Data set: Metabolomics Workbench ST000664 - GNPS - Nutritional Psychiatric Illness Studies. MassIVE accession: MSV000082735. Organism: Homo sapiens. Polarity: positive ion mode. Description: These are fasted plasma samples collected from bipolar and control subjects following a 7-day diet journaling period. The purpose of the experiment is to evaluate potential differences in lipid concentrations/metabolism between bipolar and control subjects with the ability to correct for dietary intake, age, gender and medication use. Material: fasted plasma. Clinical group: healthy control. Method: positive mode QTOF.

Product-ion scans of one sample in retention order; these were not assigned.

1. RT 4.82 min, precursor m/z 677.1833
(184.071; 100);(185.077; 18);(579.549; 6);(621.312; 20)

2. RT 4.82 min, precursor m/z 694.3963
(74.098; 3);(509.188; 10);(565.256; 4);(579.531; 100);(621.307; 60);
(694.389; 59)

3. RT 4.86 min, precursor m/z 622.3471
(215.143; 5);(216.148; 4);(223.052; 18);(224.056; 10);(271.206; 8);
(272.210; 12);(279.116; 14);(280.119; 13);(335.178; 12);(336.181; 17);
(397.061; 4);(398.063; 4);(433.156; 4);(434.157; 7);(453.124; 14);
(454.127; 29);(509.186; 35);(510.190; 100);(565.247; 12);(566.252; 75)

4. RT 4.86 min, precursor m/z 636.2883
(147.118; 3);(223.055; 23);(224.056; 17);(241.064; 13);(272.213; 9);
(279.117; 7);(280.113; 37);(297.128; 5);(397.068; 33);(434.146; 35);
(453.131; 18);(454.130; 46);(509.194; 100);(510.166; 19);(510.188; 28);
(621.318; 28);(622.310; 97)

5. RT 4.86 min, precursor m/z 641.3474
(511.190; 11);(512.193; 16);(567.252; 5);(568.256; 13);(623.319; 5);
(624.321; 100);(641.341; 17)

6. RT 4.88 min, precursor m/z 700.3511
(80.051; 17);(125.001; 1);(184.074; 31);(185.077; 4);(509.183; 1);
(621.308; 11);(621.336; 3);(624.326; 1);(659.320; 2);(700.351; 100)

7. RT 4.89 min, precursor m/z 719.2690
(124.999; 3);(184.074; 100);(367.096; 5);(453.085; 3);(677.270; 4);
(701.548; 3);(701.572; 4);(701.583; 5)

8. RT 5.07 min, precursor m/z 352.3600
(57.072; 1);(83.092; 3);(95.084; 4);(111.080; 3);(137.132; 4);
(146.873; 7);(148.891; 12);(177.163; 2);(232.263; 6);(232.985; 33);
(250.994; 2);(292.031; 5);(293.007; 14);(311.015; 19);(317.329; 8);
(335.284; 7);(335.323; 16);(335.334; 5);(352.360; 100)

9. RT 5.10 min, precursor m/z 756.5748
(123.116; 13);(133.104; 4);(137.131; 5);(159.120; 4);(161.133; 5);
(163.148; 6);(184.075; 37);(187.139; 13);(189.166; 7);(203.185; 9);
(215.184; 8);(245.224; 17);(283.236; 4);(285.251; 7);(297.269; 6);
(299.273; 6);(327.312; 13);(341.320; 9);(395.369; 6);(545.516; 100)

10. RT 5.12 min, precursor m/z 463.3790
(116.970; 5);(147.062; 4);(149.091; 6);(167.067; 5);(177.094; 17);
(195.036; 10);(223.063; 4);(298.986; 6);(310.953; 4);(315.017; 9);
(341.011; 11);(341.032; 5);(342.015; 18);(403.363; 14);(417.360; 8);
(427.360; 12);(428.365; 9);(430.089; 42);(445.374; 67);(446.126; 27);
(446.281; 10);(463.375; 100)

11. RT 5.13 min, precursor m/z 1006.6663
(415.177; 2);(487.198; 2);(527.296; 1);(543.266; 3);(599.323; 4);
(635.247; 4);(653.259; 10);(675.360; 1);(691.307; 3);(709.318; 12);
(711.450; 3);(731.417; 3);(747.378; 3);(765.359; 2);(765.392; 10);
(803.435; 3);(821.446; 16);(859.489; 1);(877.510; 2);(944.474; 2);
(1003.411; 1);(1006.661; 100)

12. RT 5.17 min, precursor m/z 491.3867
(59.062; 57);(89.066; 2);(195.040; 4);(435.237; 9);(453.135; 5);
(456.360; 37);(491.387; 100)
